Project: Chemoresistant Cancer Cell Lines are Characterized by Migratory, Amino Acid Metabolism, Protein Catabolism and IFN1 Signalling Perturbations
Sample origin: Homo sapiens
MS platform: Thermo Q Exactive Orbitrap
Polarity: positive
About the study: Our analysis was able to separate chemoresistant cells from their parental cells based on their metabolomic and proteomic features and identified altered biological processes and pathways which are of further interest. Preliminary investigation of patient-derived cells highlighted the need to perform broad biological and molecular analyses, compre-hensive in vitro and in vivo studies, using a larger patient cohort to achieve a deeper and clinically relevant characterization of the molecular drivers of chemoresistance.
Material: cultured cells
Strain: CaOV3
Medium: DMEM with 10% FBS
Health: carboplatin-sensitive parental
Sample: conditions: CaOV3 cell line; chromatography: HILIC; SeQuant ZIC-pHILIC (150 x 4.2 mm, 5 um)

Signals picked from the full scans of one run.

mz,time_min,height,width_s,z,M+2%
599.3189,7.10,9.9e5,11,-,-
344.2795,7.11,3.8e6,13,-,-
272.2332,7.11,2.5e6,5,-,-
468.3089,7.11,1.9e6,11,-,-
450.3216,7.11,1.6e6,7,-,-
233.1385,7.11,1.3e6,5,-,-
231.1704,7.11,1.1e6,6,-,-
332.3313,7.13,4.4e6,6,-,-
403.3055,7.13,3.1e6,5,-,-
209.1649,7.13,2.9e6,6,-,-
326.3780,7.13,2.7e6,9,-,-
461.8572,7.13,2.5e6,5,-,-
100.1124,7.13,2.4e6,5,-,-
281.1498,7.13,2.0e6,5,-,-
566.4269,7.13,1.3e6,6,-,-
533.3278,7.13,1.3e6,6,-,-
250.1649,7.13,1.1e6,5,-,-
230.1748,7.13,1.1e6,7,-,-
315.1342,7.13,9.8e5,9,-,-
151.0966,7.14,6.7e6,4,-,-
168.1233,7.14,4.5e6,4,-,-
202.0865,7.14,4.0e6,4,-,-
374.1707,7.14,3.0e6,5,-,-
279.1337,7.14,2.8e6,4,-,-
158.1175,7.14,2.7e6,4,-,-
219.1229,7.14,2.3e6,4,-,-
216.1596,7.14,1.9e6,5,-,-
176.0720,7.14,1.9e6,5,-,-
201.1125,7.14,1.7e6,5,-,-
238.0840,7.14,1.5e6,4,-,-
282.2794,7.14,1.2e6,35,-,-
726.1457,7.16,6.0e6,5,-,-
236.1857,7.16,5.2e6,5,-,-
211.1079,7.16,5.0e6,5,-,-
219.1592,7.16,3.8e6,5,-,-
273.0897,7.16,3.2e6,5,-,-
91.0543,7.16,2.9e6,4,-,-
229.1545,7.16,2.7e6,5,-,-
161.0712,7.16,2.5e6,5,-,-
186.1127,7.16,2.5e6,5,-,-
88.7649,7.16,2.3e6,5,-,-
261.0693,7.16,1.7e6,5,-,-
354.0794,7.16,1.5e6,4,-,-
190.1074,7.17,7.1e6,5,-,-
252.1441,7.17,6.4e6,4,-,-
545.2076,7.17,6.3e6,5,1,-
277.1181,7.17,5.8e6,5,-,-
709.1190,7.17,5.4e6,5,-,-
217.1072,7.17,5.3e6,3,-,-
243.1339,7.17,5.3e6,4,-,-
652.1526,7.17,4.4e6,4,-,-
279.0909,7.17,4.4e6,6,-,-
393.2601,7.17,3.5e6,5,-,-
466.2012,7.17,3.2e6,4,-,-
314.1173,7.17,3.0e6,4,-,-
172.0968,7.17,2.8e6,4,-,-
160.0969,7.17,2.3e6,7,-,-
222.0796,7.17,2.2e6,4,-,-
304.2999,7.17,2.2e6,33,-,-
136.0619,7.17,2.1e6,5,-,-
174.0546,7.19,6.2e6,4,-,-
105.0337,7.19,5.3e6,4,-,-
190.0498,7.19,4.7e6,3,-,-
150.0585,7.19,4.4e6,5,-,-
237.1346,7.19,3.6e6,5,-,-
413.2887,7.19,3.5e6,4,-,-
138.0551,7.19,3.5e6,4,-,-
85.0280,7.19,3.2e6,5,-,-
247.1079,7.19,2.3e6,5,-,-
118.0653,7.19,2.0e6,4,-,-
330.1660,7.19,1.3e6,4,-,-
124.0525,7.20,7.3e6,6,-,-
168.0897,7.20,5.8e6,5,-,-
290.1022,7.20,5.5e6,5,-,-
128.0707,7.20,1.6e6,13,-,-
119.0606,7.20,1.4e6,5,-,-
161.0922,7.22,3.5e6,8,-,-
139.0979,7.22,1.7e6,5,-,-
226.0038,7.22,1.6e6,5,-,-
174.0762,7.22,1.5e6,8,-,-
187.0966,7.22,1.3e6,11,-,-
102.0913,7.22,9.9e5,15,-,-
123.0702,7.23,4.7e6,7,-,-
97.0398,7.23,4.2e6,6,-,-
323.1060,7.23,1.6e6,7,-,-
352.0637,7.23,1.4e6,9,-,-
529.3573,7.23,1.3e6,32,-,-
329.0435,7.23,1.3e6,5,-,-
237.0868,7.23,1.0e6,9,-,-
152.0498,7.25,2.9e6,8,-,-
470.1052,7.25,1.6e6,7,-,-
154.0863,7.25,1.5e6,12,-,-
206.0483,7.25,1.4e6,8,-,-
297.0904,7.27,2.9e6,11,-,-
254.1022,7.27,1.0e6,13,-,-
246.0698,7.27,9.6e5,5,-,-
761.5872,7.28,5.9e6,27,-,-
197.1035,7.28,4.1e6,12,-,-
146.0813,7.28,1.7e6,11,-,-
812.6128,7.28,1.5e6,26,-,-
176.0377,7.30,6.9e6,14,-,-
224.0224,7.30,6.3e6,10,-,-
520.0393,7.30,3.4e6,14,-,-
522.0356,7.30,1.7e6,15,-,-
706.5365,7.30,1.7e6,27,-,-
202.1803,7.30,1.5e6,15,-,-
1096.9946,7.30,1.4e6,11,-,-
974.1534,7.30,1.1e6,10,1,-
160.0433,7.31,6.9e6,17,-,-
911.2434,7.31,5.0e6,9,1,34
229.1183,7.31,3.2e6,9,-,-
206.9959,7.31,2.9e6,12,-,-
206.0927,7.31,2.1e6,11,-,-
972.1545,7.31,1.7e6,7,-,-
734.5623,7.31,1.6e6,16,-,-
114.0303,7.31,1.4e6,11,-,-
162.9846,7.31,1.3e6,11,-,-
1099.9952,7.31,1.3e6,15,-,-
91.0548,7.31,1.1e6,13,-,-
519.0388,7.33,4.5e6,12,-,-
478.1079,7.33,3.0e6,19,-,-
130.0864,7.33,2.9e6,13,-,-
250.0934,7.33,1.4e6,11,-,-
160.0363,7.33,1.3e6,10,-,-
190.0709,7.33,1.2e6,8,-,-
472.3766,7.33,1.0e6,12,-,-
667.2143,7.33,9.5e5,10,-,-
517.0402,7.34,6.4e6,13,-,-
518.0424,7.34,5.6e6,14,-,-
335.1059,7.34,2.5e6,22,-,-
232.1919,7.34,1.6e6,9,-,-
521.0393,7.34,1.4e6,12,-,-
128.0424,7.36,4.2e6,11,-,-
456.1929,7.36,2.6e6,7,-,-
1097.9948,7.36,2.0e6,12,-,-
373.2330,7.37,3.4e6,30,-,-
581.9667,7.37,1.7e6,22,-,-
116.0708,7.37,1.2e6,32,-,-
789.6167,7.37,1.0e6,23,-,-
623.9835,7.37,9.9e5,12,-,-
619.9871,7.39,2.3e6,26,-,-
456.2112,7.39,1.4e6,5,-,-
815.6325,7.39,9.4e5,7,-,-
1098.9977,7.40,1.7e6,14,-,-
269.1383,7.42,1.7e6,8,-,-
762.5897,7.43,2.1e6,20,-,-
246.1145,7.43,1.9e6,15,-,-
810.5981,7.43,1.4e6,10,-,-
1095.9944,7.43,1.0e6,11,-,-
266.1382,7.43,9.9e5,5,-,-
208.1334,7.43,9.5e5,8,-,-
621.9857,7.45,2.4e6,25,-,-
130.9666,7.45,2.0e6,25,-,-
785.5863,7.45,1.0e6,20,-,-
787.6035,7.46,4.1e6,25,-,-
232.2531,7.46,1.5e6,9,-,-
744.5902,7.46,1.0e6,17,-,-
782.5666,7.46,9.2e5,15,-,-
112.0871,7.48,3.4e6,25,-,-
140.0819,7.48,2.7e6,10,-,-
232.2476,7.48,2.0e6,17,-,-
746.6041,7.48,1.6e6,28,1,-
233.1129,7.48,1.1e6,12,-,-
732.5529,7.49,6.5e6,28,-,-
232.1163,7.49,3.9e6,18,-,-
147.0765,7.49,2.6e6,15,-,-
591.6436,7.49,2.3e6,14,-,-
302.1235,7.49,1.9e6,9,-,-
158.0813,7.49,1.7e6,18,-,-
579.9688,7.49,1.5e6,27,-,-
220.0834,7.49,1.1e6,14,-,-
324.0916,7.49,1.1e6,15,-,-
244.1546,7.49,9.9e5,12,-,-
190.1076,7.51,6.7e6,16,-,-
788.6111,7.51,2.4e6,23,-,-
233.0922,7.51,2.3e6,15,-,-
184.0971,7.51,1.8e6,15,-,-
341.7638,7.51,1.3e6,15,-,-
192.0689,7.51,1.1e6,13,-,-
276.1960,7.51,1.1e6,25,-,-
176.0917,7.51,9.6e5,11,-,-
188.0918,7.51,9.2e5,11,-,-
756.5525,7.51,9.2e5,14,-,-
504.7094,7.52,6.1e6,16,-,-
500.7131,7.52,3.0e6,18,-,-
593.6418,7.52,2.3e6,13,-,-
150.0342,7.52,1.2e6,9,-,-
684.5718,7.52,1.1e6,5,-,-
146.0271,7.54,3.5e6,15,-,-
222.1228,7.54,3.1e6,20,-,-
220.0959,7.54,1.7e6,20,-,-
595.6403,7.54,1.7e6,11,-,-
132.9648,7.54,1.1e6,18,-,-
90.0550,7.54,1.1e6,19,-,-
220.1002,7.54,1.1e6,5,-,-
239.1390,7.54,1.0e6,18,-,-
682.5748,7.54,9.5e5,9,-,-
85.0286,7.55,5.5e6,23,-,-
232.1979,7.55,3.2e6,14,-,-
154.0500,7.55,2.7e6,12,-,-
506.7077,7.55,2.6e6,15,-,-
232.0610,7.55,2.0e6,14,-,-
234.0771,7.55,1.8e6,18,-,-
220.1402,7.55,1.7e6,11,-,-
228.0869,7.55,1.6e6,18,-,-
257.1501,7.55,1.4e6,13,-,-
114.0915,7.55,1.2e6,31,-,-
238.9146,7.55,1.1e6,12,-,-
214.1000,7.55,1.0e6,21,-,-
502.7114,7.57,6.0e6,19,-,-
599.4014,7.57,2.6e6,39,-,-
121.0397,7.57,1.3e6,13,-,-
178.0862,7.57,1.2e6,24,-,-
139.0504,7.58,2.9e6,14,-,-
170.1080,7.58,2.0e6,5,-,-
327.8467,7.58,1.4e6,14,-,-
284.2952,7.58,1.2e6,18,-,-
95.0605,7.58,1.1e6,19,-,-
453.1884,7.60,9.9e5,10,-,-
283.8185,7.61,3.0e6,20,-,-
255.0977,7.61,2.4e6,28,-,-
169.0689,7.61,1.7e6,15,-,-
306.1276,7.61,1.6e6,16,-,-
530.1850,7.61,1.3e6,8,-,-
224.0586,7.61,1.1e6,13,-,-
233.9275,7.61,9.8e5,8,-,-
311.0736,7.63,5.8e6,9,-,-
281.8205,7.63,2.8e6,12,-,-
295.1583,7.63,2.2e6,12,-,-
232.0662,7.63,1.6e6,17,-,-
416.7784,7.63,1.4e6,9,-,-
271.0745,7.63,1.3e6,6,-,-
120.0557,7.63,1.2e6,6,-,-
142.0864,7.63,1.1e6,7,-,-
265.1758,7.63,1.0e6,11,-,-
120.0445,7.63,1.0e6,5,-,-
397.1777,7.64,5.3e6,10,-,-
141.1136,7.64,2.2e6,30,-,-
146.9857,7.64,1.9e6,23,-,-
594.2091,7.64,1.5e6,13,-,-
340.2812,7.64,1.2e6,6,-,-
104.0708,7.64,1.2e6,26,-,-
194.1179,7.64,1.1e6,15,-,-
346.1445,7.66,5.4e6,12,-,-
196.0779,7.66,4.4e6,12,-,-
232.1918,7.66,3.8e6,5,-,-
145.0015,7.66,1.3e6,9,-,-
151.0973,7.66,1.1e6,12,-,-
170.1048,7.67,7.2e6,5,-,-
396.1806,7.67,1.5e6,10,-,-
219.0798,7.67,1.3e6,15,-,-
209.1029,7.67,1.3e6,15,-,-
169.9979,7.69,1.6e6,7,-,-
137.0459,7.70,5.1e6,15,-,-
274.0547,7.70,4.6e6,12,-,-
170.1426,7.70,4.1e6,10,-,-
475.3261,7.70,1.4e6,22,-,-
286.1039,7.70,1.2e6,6,-,-
138.0548,7.72,1.6e6,15,-,-
147.9781,7.72,1.5e6,20,-,-
248.0582,7.72,1.4e6,6,-,-
616.4065,7.73,2.8e6,24,-,-
388.9722,7.73,1.0e6,6,-,-
123.0677,7.75,1.2e6,7,-,-
124.0758,7.76,6.5e6,14,-,-
454.8914,7.76,4.0e6,15,-,-
302.0385,7.76,2.6e6,17,-,-
543.8246,7.76,2.1e6,8,-,-
180.1023,7.76,2.1e6,17,-,-
232.1737,7.78,4.8e6,14,-,-
300.0404,7.78,4.2e6,11,-,-
100.1119,7.78,2.0e6,14,-,-
118.0652,7.78,1.5e6,13,-,-
541.8262,7.79,2.5e6,12,-,-
173.0884,7.79,1.9e6,15,-,-
539.8274,7.79,1.4e6,11,-,-
92.0581,7.79,1.2e6,34,-,-
130.1590,7.79,1.1e6,32,-,-
362.9650,7.81,3.2e6,8,-,-
139.0867,7.84,2.4e6,15,-,-
170.0250,7.86,3.3e6,6,-,-
102.0913,7.86,2.9e6,10,-,-
463.3013,7.87,3.8e6,11,-,-
232.2052,7.87,3.1e6,10,-,-
701.4914,7.87,1.9e6,22,-,-
144.1019,7.89,2.3e6,15,-,-
173.0807,7.90,4.7e6,15,-,-
154.0612,7.90,1.7e6,11,-,-
100.1123,7.92,2.9e6,12,-,-
196.0780,7.93,2.0e6,11,-,-
232.1735,7.95,7.0e6,5,-,-
324.8257,7.95,1.1e6,8,-,-
210.8989,7.95,9.7e5,22,-,-
144.9937,7.96,1.9e6,6,-,-
196.8845,7.96,1.4e6,38,-,-
212.1054,7.96,1.3e6,5,-,-
144.9355,7.96,9.3e5,21,-,-
102.0552,7.98,5.6e6,8,-,-
170.0571,7.98,1.5e6,4,-,-
113.0711,7.99,5.1e6,10,-,-
144.9623,7.99,1.6e6,12,-,-
198.0781,7.99,1.1e6,5,-,-
90.0550,8.01,1.5e6,12,-,-
276.1957,8.01,1.4e6,51,-,-
212.0846,8.01,1.3e6,4,-,-
782.5677,8.01,9.5e5,25,-,-
322.8276,8.01,9.4e5,35,-,-
232.0631,8.04,1.7e6,5,-,-
373.2330,8.04,1.6e6,14,-,-
416.7793,8.04,1.2e6,8,-,-
147.9837,8.05,7.2e6,132,-,-
283.1037,8.05,7.2e6,13,-,-
190.1076,8.05,2.2e6,17,-,-
220.0892,8.05,1.1e6,8,-,-
180.0880,8.05,9.5e5,11,-,-
312.1303,8.07,5.4e6,13,-,-
151.0618,8.07,4.7e6,13,-,-
222.1232,8.07,4.6e6,25,-,-
112.0871,8.07,4.0e6,76,-,-
158.0813,8.07,3.0e6,14,-,-
327.8467,8.07,1.8e6,83,-,-
232.1085,8.07,1.6e6,9,-,-
762.5900,8.07,1.3e6,16,-,-
178.0864,8.07,1.2e6,34,-,-
746.6070,8.07,1.1e6,16,-,-
247.1442,8.07,1.1e6,13,-,-
231.0799,8.07,1.0e6,14,-,-
386.0517,8.07,9.4e5,10,-,-
322.8673,8.07,9.3e5,6,-,-
254.1023,8.08,5.1e6,15,-,-
142.0863,8.08,1.4e6,27,-,-
114.0915,8.08,1.2e6,34,-,-
145.0277,8.08,1.1e6,19,-,-
369.9343,8.08,9.9e5,16,-,-
146.9999,8.08,9.5e5,9,-,-
325.8490,8.10,3.4e6,42,-,-
414.7806,8.11,1.6e6,42,-,-
162.0550,8.13,2.8e6,15,-,-
733.5558,8.13,2.1e6,81,-,-
400.2439,8.13,1.6e6,28,-,-
238.9146,8.13,1.3e6,93,-,-
472.3766,8.13,1.0e6,25,-,-
241.0932,8.14,7.3e6,13,-,-
417.7748,8.14,3.5e6,51,-,-
759.5710,8.14,1.9e6,43,-,-
344.0412,8.14,1.3e6,15,-,-
207.0848,8.14,9.9e5,9,-,-
410.1381,8.16,5.8e6,15,1,-
192.8876,8.16,5.8e6,127,-,-
145.0013,8.16,2.4e6,10,-,-
144.9619,8.16,2.0e6,23,-,-
506.7078,8.16,1.9e6,34,-,-
220.1536,8.16,1.7e6,9,-,-
569.2315,8.16,1.4e6,35,-,-
328.9076,8.16,1.2e6,12,-,-
98.0238,8.16,1.2e6,22,-,-
600.4048,8.16,1.0e6,14,-,-
146.9605,8.16,1.0e6,24,-,-
419.8379,8.16,9.5e5,16,-,-
786.5996,8.17,5.2e6,78,-,-
288.2534,8.17,1.5e6,46,-,-
703.5732,8.17,1.3e6,30,-,-
561.2101,8.17,1.0e6,15,-,-
206.0812,8.19,7.2e6,12,-,-
104.0707,8.19,1.6e6,36,-,-
593.6421,8.19,1.4e6,23,-,-
260.1606,8.19,1.1e6,39,-,-
188.0918,8.19,1.1e6,22,-,-
591.6435,8.19,1.1e6,23,-,-
220.1909,8.19,1.1e6,22,-,-
370.1539,8.19,9.9e5,25,-,-
808.5829,8.19,9.2e5,25,-,-
141.1136,8.20,2.3e6,44,-,-
116.0708,8.20,1.4e6,25,-,-
490.1759,8.22,2.0e6,14,-,-
285.8171,8.23,1.6e6,39,-,-
144.9976,8.23,1.5e6,32,-,-
328.8419,8.25,3.6e6,54,-,-
194.0830,8.25,1.7e6,16,-,-
257.1498,8.25,1.3e6,54,-,-
95.0605,8.25,1.3e6,48,-,-
374.7493,8.26,9.3e5,20,-,-
228.0868,8.28,5.8e6,18,1,-
160.0969,8.28,2.8e6,21,-,-
90.0550,8.28,1.5e6,12,-,-
145.0042,8.29,2.0e6,12,-,-
203.1028,8.29,1.6e6,19,-,-
229.0813,8.29,1.0e6,12,-,-
453.8453,8.31,2.5e6,39,-,-
144.9664,8.31,1.9e6,10,-,-
150.1125,8.32,2.3e6,25,-,-
788.6098,8.32,1.5e6,47,-,-
351.1243,8.32,1.5e6,26,-,-
130.0499,8.32,1.4e6,15,-,-
202.0713,8.32,1.2e6,7,-,-
101.0347,8.34,9.2e5,8,-,-
234.0769,8.35,4.1e6,18,-,-
220.1579,8.35,1.7e6,9,-,-
237.1082,8.35,1.3e6,9,-,-
194.8859,8.37,5.1e6,103,-,-
